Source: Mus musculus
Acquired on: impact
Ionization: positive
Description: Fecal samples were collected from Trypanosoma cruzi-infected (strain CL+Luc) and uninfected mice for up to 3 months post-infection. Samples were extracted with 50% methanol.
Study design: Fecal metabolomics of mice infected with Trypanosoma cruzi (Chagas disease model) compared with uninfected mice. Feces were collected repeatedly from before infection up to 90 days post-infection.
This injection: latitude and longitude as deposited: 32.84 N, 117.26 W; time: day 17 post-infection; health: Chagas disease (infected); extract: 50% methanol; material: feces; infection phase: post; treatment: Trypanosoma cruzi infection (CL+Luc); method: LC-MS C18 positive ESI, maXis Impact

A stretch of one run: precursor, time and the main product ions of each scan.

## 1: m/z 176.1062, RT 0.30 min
| mass/charge | Rel. Int. |
| ---: | ---: |
| 70.0703 | 100.0 |
| 71.0731 | 7.7 |
| 72.0842 | 3.0 |
| 84.0852 | 4.4 |
| 84.9638 | 4.7 |
| 86.0628 | 3.3 |
| 98.0644 | 7.3 |
| 113.0746 | 36.1 |
| 115.0913 | 3.1 |
| 116.0236 | 4.4 |
| 116.0757 | 13.7 |
| 119.0225 | 5.4 |
| 130.1010 | 7.2 |
| 158.0939 | 3.5 |
| 159.0801 | 6.7 |
| 173.0301 | 3.1 |

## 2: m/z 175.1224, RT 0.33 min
| mass/charge | Rel. Int. |
| ---: | ---: |
| 70.0697 | 100.0 |
| 72.0841 | 5.6 |
| 84.0850 | 14.3 |
| 84.9628 | 9.4 |
| 86.9964 | 4.4 |
| 87.0472 | 4.5 |
| 98.0644 | 8.2 |
| 98.9816 | 10.1 |
| 101.0122 | 6.6 |
| 112.0934 | 4.4 |
| 113.0749 | 30.6 |
| 114.0601 | 7.8 |
| 116.0742 | 22.6 |
| 119.0231 | 6.9 |
| 128.0249 | 4.2 |
| 130.1012 | 11.3 |
| 131.0226 | 5.2 |
| 133.0396 | 4.1 |
| 137.0340 | 4.2 |
| 143.0255 | 6.0 |
| 159.0802 | 6.0 |
| 175.1229 | 4.1 |

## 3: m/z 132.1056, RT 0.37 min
| mass/charge | Rel. Int. |
| ---: | ---: |
| 69.0745 | 15.3 |
| 70.0695 | 3.6 |
| 84.0851 | 12.5 |
| 86.1009 | 100.0 |
| 87.1039 | 3.1 |

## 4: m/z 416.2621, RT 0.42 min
| mass/charge | Rel. Int. |
| ---: | ---: |
| 86.1011 | 11.3 |
| 132.1056 | 9.2 |
| 172.0851 | 7.8 |
| 190.0956 | 6.9 |
| 208.1071 | 6.0 |
| 224.0840 | 3.7 |
| 257.1742 | 4.5 |
| 258.1594 | 4.3 |
| 275.1833 | 16.8 |
| 276.1859 | 4.8 |
| 285.1684 | 31.1 |
| 286.1598 | 10.0 |
| 287.1118 | 3.8 |
| 287.1644 | 5.8 |
| 303.1792 | 100.0 |
| 304.1809 | 24.1 |
| 305.1781 | 16.4 |
| 319.1572 | 7.3 |
| 321.1893 | 28.1 |
| 322.1895 | 7.1 |
| 323.1868 | 5.1 |
| 337.1702 | 3.8 |

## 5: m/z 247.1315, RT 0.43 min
| mass/charge | Rel. Int. |
| ---: | ---: |
| 70.0699 | 22.7 |
| 72.0853 | 38.5 |
| 84.0485 | 58.1 |
| 84.0850 | 28.5 |
| 86.1006 | 64.9 |
| 102.0597 | 10.8 |
| 116.0744 | 100.0 |
| 118.0900 | 33.3 |
| 119.0235 | 23.7 |
| 129.0066 | 21.7 |
| 129.1062 | 10.6 |
| 130.0535 | 18.4 |
| 130.0887 | 11.1 |
| 132.1055 | 52.7 |
| 136.0810 | 12.0 |
| 137.0332 | 11.9 |
| 143.0224 | 24.6 |
| 147.0175 | 46.2 |
| 161.0329 | 19.2 |
| 177.0293 | 11.0 |
| 195.0404 | 16.3 |
| 230.1445 | 12.0 |

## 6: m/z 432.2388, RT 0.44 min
| mass/charge | Rel. Int. |
| ---: | ---: |
| 86.1012 | 16.9 |
| 132.1075 | 12.5 |
| 147.1160 | 8.0 |
| 188.0636 | 17.7 |
| 206.0730 | 21.4 |
| 207.0572 | 13.0 |
| 224.0838 | 48.5 |
| 232.1054 | 15.9 |
| 255.1219 | 15.3 |
| 273.1313 | 36.8 |
| 274.1320 | 13.7 |
| 275.1292 | 9.5 |
| 300.1790 | 13.5 |
| 301.1293 | 55.1 |
| 302.1286 | 20.3 |
| 303.1255 | 24.3 |
| 319.1553 | 100.0 |
| 320.1582 | 14.5 |
| 321.1366 | 10.4 |
| 322.1362 | 7.4 |
| 337.1663 | 46.9 |
| 338.1701 | 8.9 |

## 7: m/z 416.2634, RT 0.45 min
| mass/charge | Rel. Int. |
| ---: | ---: |
| 86.1009 | 12.6 |
| 132.1058 | 10.0 |
| 172.0852 | 8.4 |
| 190.0962 | 5.5 |
| 207.1216 | 3.8 |
| 208.1061 | 6.4 |
| 257.1743 | 4.8 |
| 258.1611 | 4.0 |
| 275.1850 | 19.1 |
| 276.1858 | 6.5 |
| 277.1830 | 3.9 |
| 285.1692 | 27.8 |
| 286.1619 | 8.8 |
| 287.1638 | 5.7 |
| 303.1796 | 100.0 |
| 304.1818 | 25.0 |
| 305.1788 | 14.8 |
| 319.1562 | 7.3 |
| 321.1896 | 26.6 |
| 322.1901 | 8.9 |
| 323.1901 | 5.0 |
| 337.1673 | 4.1 |

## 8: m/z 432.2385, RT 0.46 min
| mass/charge | Rel. Int. |
| ---: | ---: |
| 132.1056 | 9.9 |
| 147.1171 | 11.6 |
| 188.0633 | 14.5 |
| 206.0728 | 20.3 |
| 207.0571 | 9.2 |
| 214.0943 | 9.9 |
| 224.0839 | 65.9 |
| 225.0883 | 7.1 |
| 232.1055 | 23.4 |
| 255.1210 | 14.6 |
| 273.1322 | 30.4 |
| 274.1304 | 10.0 |
| 300.1786 | 17.5 |
| 301.1294 | 56.1 |
| 302.1290 | 23.8 |
| 303.1260 | 21.2 |
| 318.1895 | 7.8 |
| 319.1565 | 100.0 |
| 320.1544 | 16.6 |
| 321.1394 | 7.8 |
| 337.1682 | 52.8 |
| 338.1701 | 11.6 |

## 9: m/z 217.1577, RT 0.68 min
| mass/charge | Rel. Int. |
| ---: | ---: |
| 70.0699 | 18.9 |
| 72.0854 | 100.0 |
| 74.0640 | 10.7 |
| 84.0860 | 37.4 |
| 84.9639 | 6.8 |
| 85.0866 | 4.7 |
| 86.1020 | 6.5 |
| 98.0640 | 4.4 |
| 98.9786 | 4.5 |
| 101.0116 | 7.8 |
| 116.0735 | 47.2 |
| 119.0223 | 16.7 |
| 129.0075 | 8.5 |
| 129.1067 | 14.3 |
| 130.0918 | 12.2 |
| 131.0229 | 7.3 |
| 147.1163 | 5.7 |
| 159.1182 | 5.3 |
| 162.0550 | 6.4 |
| 175.1265 | 4.6 |
| 202.0978 | 5.9 |

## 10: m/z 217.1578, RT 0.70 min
| mass/charge | Rel. Int. |
| ---: | ---: |
| 70.0702 | 23.0 |
| 72.0854 | 100.0 |
| 82.0691 | 4.3 |
| 84.0495 | 5.2 |
| 84.0840 | 20.9 |
| 86.1006 | 5.2 |
| 98.0630 | 8.7 |
| 98.9786 | 6.0 |
| 100.0845 | 4.3 |
| 110.0733 | 4.0 |
| 116.0740 | 43.6 |
| 118.0905 | 6.7 |
| 119.0232 | 9.3 |
| 130.0902 | 10.7 |
| 148.0421 | 4.1 |
| 149.0166 | 5.1 |
| 162.0579 | 6.6 |
| 202.0993 | 7.8 |

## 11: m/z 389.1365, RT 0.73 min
| mass/charge | Rel. Int. |
| ---: | ---: |
| 103.0582 | 3.1 |
| 120.0844 | 100.0 |
| 121.0877 | 10.4 |
| 131.0534 | 4.8 |
| 149.0634 | 6.6 |
| 162.0586 | 8.7 |
| 166.0898 | 64.6 |
| 167.0932 | 7.2 |

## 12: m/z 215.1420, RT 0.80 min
| mass/charge | Rel. Int. |
| ---: | ---: |
| 70.0701 | 52.3 |
| 72.0855 | 75.8 |
| 84.0844 | 19.9 |
| 84.9646 | 16.6 |
| 110.0706 | 5.4 |
| 116.0748 | 100.0 |
| 117.0771 | 4.1 |
| 118.0890 | 4.1 |
| 125.0704 | 4.0 |
| 130.0889 | 3.9 |
| 162.0581 | 3.7 |
| 168.9806 | 3.6 |

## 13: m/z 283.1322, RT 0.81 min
| mass/charge | Rel. Int. |
| ---: | ---: |
| 70.0701 | 7.9 |
| 84.0853 | 8.8 |
| 86.1015 | 4.0 |
| 103.0581 | 19.1 |
| 110.0755 | 7.7 |
| 116.0736 | 14.0 |
| 119.0526 | 4.4 |
| 120.0841 | 100.0 |
| 121.0871 | 7.3 |
| 123.0488 | 8.8 |
| 123.0962 | 7.3 |
| 136.0797 | 26.7 |
| 141.1071 | 8.6 |
| 147.1164 | 7.9 |
| 151.1280 | 7.0 |
| 152.0608 | 10.0 |
| 153.0440 | 24.0 |
| 156.0762 | 4.5 |
| 162.0593 | 7.3 |
| 165.0573 | 13.9 |
| 166.0897 | 4.0 |
| 182.0865 | 6.9 |

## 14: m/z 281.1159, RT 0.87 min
| mass/charge | Rel. Int. |
| ---: | ---: |
| 84.0484 | 8.6 |
| 84.0846 | 14.9 |
| 86.1008 | 4.1 |
| 103.0579 | 12.4 |
| 107.0531 | 3.5 |
| 110.0751 | 6.0 |
| 120.0849 | 100.0 |
| 121.0891 | 7.6 |
| 123.0491 | 4.0 |
| 130.0903 | 8.4 |
| 133.0351 | 5.9 |
| 136.0794 | 12.7 |
| 147.1170 | 6.2 |
| 151.1268 | 15.3 |
| 152.0599 | 4.6 |
| 153.0461 | 5.8 |
| 165.0590 | 7.2 |
| 182.0848 | 4.4 |
| 219.1860 | 3.6 |
| 235.1839 | 23.4 |
| 236.1870 | 4.5 |
| 263.9049 | 5.7 |

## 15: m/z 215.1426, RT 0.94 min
| mass/charge | Rel. Int. |
| ---: | ---: |
| 70.0698 | 38.8 |
| 72.0851 | 33.2 |
| 84.0849 | 9.3 |
| 84.9639 | 14.3 |
| 86.0990 | 4.1 |
| 110.0753 | 6.0 |
| 116.0744 | 100.0 |
| 117.0774 | 5.4 |
| 125.0757 | 4.3 |
| 130.0669 | 3.1 |
| 130.0905 | 7.6 |
| 174.9886 | 5.4 |
| 184.9686 | 3.1 |

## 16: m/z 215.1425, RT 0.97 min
| mass/charge | Rel. Int. |
| ---: | ---: |
| 70.0696 | 34.9 |
| 72.0851 | 31.3 |
| 73.0879 | 4.8 |
| 84.0844 | 6.6 |
| 84.9637 | 16.6 |
| 86.1018 | 3.0 |
| 97.0797 | 3.8 |
| 102.9746 | 4.0 |
| 110.0732 | 3.8 |
| 116.0743 | 100.0 |
| 120.9851 | 3.6 |
| 125.0766 | 10.7 |
| 129.1069 | 7.2 |
| 130.0896 | 8.5 |
| 165.0101 | 3.4 |
| 174.9905 | 4.9 |

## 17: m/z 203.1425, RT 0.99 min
| mass/charge | Rel. Int. |
| ---: | ---: |
| 84.0502 | 6.0 |
| 84.0856 | 24.0 |
| 84.9638 | 6.0 |
| 86.1009 | 100.0 |
| 87.1048 | 7.6 |
| 98.1007 | 11.3 |
| 103.0578 | 5.9 |
| 110.0749 | 8.3 |
| 120.0837 | 8.8 |
| 123.0485 | 5.0 |
| 130.0686 | 22.3 |
| 131.0737 | 4.9 |
| 132.0820 | 9.0 |
| 132.1058 | 47.9 |
| 138.9673 | 5.7 |
| 143.0771 | 17.9 |
| 156.9789 | 7.3 |
| 170.0659 | 5.1 |
| 174.9878 | 22.0 |
| 176.9826 | 6.7 |
| 184.9700 | 15.9 |
| 201.0260 | 6.4 |

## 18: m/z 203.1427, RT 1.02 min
| mass/charge | Rel. Int. |
| ---: | ---: |
| 84.0855 | 19.1 |
| 86.1009 | 100.0 |
| 91.0587 | 4.9 |
| 110.0754 | 6.6 |
| 126.0442 | 4.8 |
| 130.0701 | 16.8 |
| 132.0836 | 15.4 |
| 132.1058 | 32.4 |
| 138.9675 | 5.6 |
| 140.0414 | 4.8 |
| 143.0746 | 9.5 |
| 146.0647 | 6.0 |
| 156.9783 | 7.3 |
| 157.0796 | 6.3 |
| 158.1201 | 4.9 |
| 166.9674 | 4.4 |
| 170.9689 | 7.0 |
| 174.9883 | 32.3 |
| 175.9865 | 5.3 |
| 178.9854 | 4.6 |
| 184.9713 | 15.4 |

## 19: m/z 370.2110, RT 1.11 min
| mass/charge | Rel. Int. |
| ---: | ---: |
| 84.0491 | 8.3 |
| 84.0848 | 15.6 |
| 86.0996 | 7.4 |
| 102.0579 | 14.0 |
| 110.0750 | 100.0 |
| 111.0707 | 7.5 |
| 116.0750 | 15.2 |
| 120.0846 | 13.8 |
| 130.0892 | 15.3 |
| 136.0802 | 41.4 |
| 147.0469 | 8.1 |
| 147.1155 | 14.1 |
| 165.0568 | 15.2 |
| 166.1009 | 38.0 |
| 182.0851 | 15.9 |
| 188.0731 | 7.4 |
| 195.0947 | 7.5 |
| 197.1336 | 7.0 |
| 221.1067 | 9.5 |
| 239.1157 | 15.6 |
| 352.1974 | 7.2 |
| 354.8889 | 11.9 |

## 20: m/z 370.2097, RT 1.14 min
| mass/charge | Rel. Int. |
| ---: | ---: |
| 84.0824 | 8.1 |
| 93.0496 | 9.3 |
| 102.0599 | 10.6 |
| 110.0747 | 100.0 |
| 116.0740 | 13.5 |
| 120.0849 | 10.2 |
| 129.1062 | 8.5 |
| 136.0800 | 42.8 |
| 141.0698 | 7.1 |
| 146.0662 | 9.8 |
| 156.0777 | 7.8 |
| 159.0804 | 10.8 |
| 162.0586 | 8.4 |
| 165.0558 | 20.7 |
| 166.1008 | 17.8 |
| 167.0992 | 7.3 |
| 182.0855 | 21.6 |
| 188.0726 | 9.2 |
| 197.1352 | 8.3 |
| 211.1212 | 8.6 |
| 239.1145 | 11.2 |
| 354.8845 | 10.6 |

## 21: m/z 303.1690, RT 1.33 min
| mass/charge | Rel. Int. |
| ---: | ---: |
| 84.0480 | 11.8 |
| 84.0845 | 20.4 |
| 86.0999 | 39.4 |
| 102.0609 | 11.1 |
| 108.0725 | 39.8 |
| 110.0277 | 10.7 |
| 128.0076 | 10.9 |
| 129.1052 | 23.9 |
| 130.0884 | 17.1 |
| 132.1064 | 15.0 |
| 141.1069 | 11.1 |
| 146.0180 | 14.5 |
| 185.0878 | 45.8 |
| 186.0928 | 100.0 |
| 187.0960 | 14.5 |
| 204.0354 | 11.5 |
| 221.0614 | 49.8 |
| 223.0595 | 15.3 |
| 223.1088 | 14.1 |
| 245.8991 | 9.9 |
| 263.9066 | 59.2 |
| 281.9196 | 10.1 |

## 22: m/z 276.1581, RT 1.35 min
| mass/charge | Rel. Int. |
| ---: | ---: |
| 84.0484 | 3.0 |
| 84.0842 | 4.3 |
| 86.0996 | 14.9 |
| 117.0703 | 3.3 |
| 130.0896 | 3.4 |
| 132.1077 | 5.7 |
| 136.0795 | 5.2 |
| 143.1216 | 10.8 |
| 146.0175 | 3.4 |
| 164.0255 | 3.1 |
| 182.0384 | 3.3 |
| 183.9184 | 3.6 |
| 198.9355 | 8.5 |
| 203.9423 | 3.4 |
| 216.9442 | 17.8 |
| 234.9540 | 100.0 |
| 235.9557 | 6.9 |
| 236.0190 | 3.1 |
| 236.9533 | 8.4 |
| 252.9656 | 31.6 |
| 253.9626 | 3.5 |
| 254.0269 | 3.2 |

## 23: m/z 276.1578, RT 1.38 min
| mass/charge | Rel. Int. |
| ---: | ---: |
| 70.0706 | 3.2 |
| 84.0493 | 3.2 |
| 84.0856 | 4.4 |
| 86.1003 | 14.4 |
| 110.0754 | 3.0 |
| 120.0823 | 4.2 |
| 129.1087 | 6.1 |
| 130.0951 | 3.1 |
| 132.1062 | 13.4 |
| 136.0783 | 5.7 |
| 143.1218 | 13.4 |
| 169.9352 | 5.7 |
| 174.9876 | 3.1 |
| 189.1262 | 4.3 |
| 198.9347 | 6.2 |
| 213.9281 | 4.3 |
| 216.9444 | 15.2 |
| 234.9541 | 100.0 |
| 235.9538 | 10.6 |
| 236.9519 | 10.7 |
| 252.9644 | 24.8 |
| 253.9627 | 3.7 |

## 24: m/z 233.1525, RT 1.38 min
| mass/charge | Rel. Int. |
| ---: | ---: |
| 74.0664 | 33.6 |
| 84.0843 | 52.6 |
| 84.9666 | 18.2 |
| 86.1011 | 54.5 |
| 98.9786 | 25.1 |
| 110.0755 | 51.6 |
| 120.0836 | 67.9 |
| 129.1076 | 22.4 |
| 130.0899 | 27.9 |
| 132.0853 | 31.3 |
| 132.1038 | 25.1 |
| 136.0812 | 19.4 |
| 146.0640 | 25.6 |
| 159.0964 | 22.6 |
| 170.0641 | 19.4 |
| 176.9844 | 17.5 |
| 185.0860 | 25.6 |
| 198.9339 | 71.4 |
| 201.9296 | 17.8 |
| 203.9399 | 20.9 |
| 216.9445 | 100.0 |
| 221.0594 | 29.8 |

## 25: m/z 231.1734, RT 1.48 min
| mass/charge | Rel. Int. |
| ---: | ---: |
| 70.0705 | 14.5 |
| 71.0729 | 4.1 |
| 72.0846 | 8.9 |
| 74.0618 | 4.9 |
| 84.0854 | 11.2 |
| 86.1010 | 100.0 |
| 87.1020 | 5.2 |
| 110.0730 | 5.5 |
| 120.0845 | 7.4 |
| 130.0704 | 4.3 |
| 130.0918 | 6.5 |
| 132.0833 | 5.2 |
| 159.0941 | 4.6 |
| 170.0609 | 5.8 |
| 174.9890 | 6.0 |
| 185.0837 | 3.4 |
| 191.9457 | 3.0 |
| 198.9336 | 4.4 |

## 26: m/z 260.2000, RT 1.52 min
| mass/charge | Rel. Int. |
| ---: | ---: |
| 84.0851 | 16.7 |
| 86.1005 | 27.9 |
| 101.0734 | 8.8 |
| 110.0737 | 9.5 |
| 119.0553 | 6.3 |
| 120.0843 | 8.3 |
| 130.0919 | 15.2 |
| 132.1042 | 15.2 |
| 147.1168 | 9.3 |
| 159.0930 | 6.5 |
| 175.1237 | 7.7 |
| 198.9357 | 9.7 |
| 210.9872 | 7.6 |
| 216.9456 | 18.4 |
| 218.9404 | 6.2 |
| 230.9318 | 9.3 |
| 234.9537 | 100.0 |
| 235.9545 | 11.1 |
| 236.9492 | 8.4 |
| 248.9428 | 15.0 |
| 252.9629 | 28.7 |
| 253.9596 | 6.1 |

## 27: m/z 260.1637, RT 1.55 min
| mass/charge | Rel. Int. |
| ---: | ---: |
| 70.0696 | 8.3 |
| 84.0859 | 16.2 |
| 86.0997 | 29.2 |
| 101.0758 | 18.5 |
| 110.0770 | 11.1 |
| 129.1056 | 8.4 |
| 130.0904 | 11.3 |
| 131.0059 | 7.1 |
| 132.1056 | 18.7 |
| 136.0807 | 7.3 |
| 147.1153 | 6.9 |
| 194.9134 | 7.9 |
| 198.9338 | 10.0 |
| 210.9893 | 7.3 |
| 212.9204 | 9.4 |
| 216.9429 | 17.8 |
| 230.9313 | 13.1 |
| 234.9552 | 100.0 |
| 235.9534 | 11.3 |
| 236.9504 | 14.1 |
| 248.9402 | 18.9 |
| 252.9599 | 27.6 |

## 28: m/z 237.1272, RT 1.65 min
| mass/charge | Rel. Int. |
| ---: | ---: |
| 84.0863 | 11.1 |
| 107.0535 | 10.3 |
| 110.0741 | 7.4 |
| 120.0850 | 61.7 |
| 121.0849 | 6.8 |
| 129.1049 | 4.7 |
| 130.0931 | 8.0 |
| 131.0074 | 3.7 |
| 143.0045 | 3.7 |
| 147.1165 | 5.1 |
| 166.0895 | 4.1 |
| 167.0925 | 3.6 |
| 169.9364 | 5.2 |
| 186.9365 | 7.4 |
| 198.9326 | 13.2 |
| 200.9343 | 4.6 |
| 201.9286 | 8.9 |
| 203.9429 | 9.1 |
| 204.9490 | 7.4 |
| 213.9261 | 4.6 |
| 216.9447 | 18.0 |
| 234.9542 | 100.0 |

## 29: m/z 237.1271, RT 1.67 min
| mass/charge | Rel. Int. |
| ---: | ---: |
| 70.0700 | 6.4 |
| 84.0850 | 7.9 |
| 86.0997 | 5.7 |
| 103.0586 | 7.9 |
| 110.0761 | 11.7 |
| 120.0842 | 100.0 |
| 121.0877 | 6.7 |
| 130.0890 | 9.0 |
| 147.1142 | 9.3 |
| 166.0881 | 11.6 |
| 167.9185 | 5.2 |
| 168.9769 | 7.0 |
| 169.9324 | 4.9 |
| 174.9891 | 10.9 |
| 185.9329 | 5.2 |
| 198.9335 | 15.4 |
| 201.9281 | 7.4 |
| 203.9431 | 13.8 |
| 204.9439 | 4.9 |
| 213.9236 | 7.5 |
| 216.9437 | 19.1 |
| 234.9549 | 99.3 |

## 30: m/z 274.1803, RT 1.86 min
| mass/charge | Rel. Int. |
| ---: | ---: |
| 70.0705 | 3.5 |
| 72.0854 | 12.0 |
| 110.0736 | 3.5 |
| 116.0740 | 5.7 |
| 118.0901 | 3.5 |
| 129.1055 | 16.9 |
| 198.9331 | 10.1 |
| 216.9457 | 13.1 |
| 234.9543 | 100.0 |
| 235.9536 | 5.5 |
| 252.9659 | 25.1 |
| 253.9636 | 3.2 |
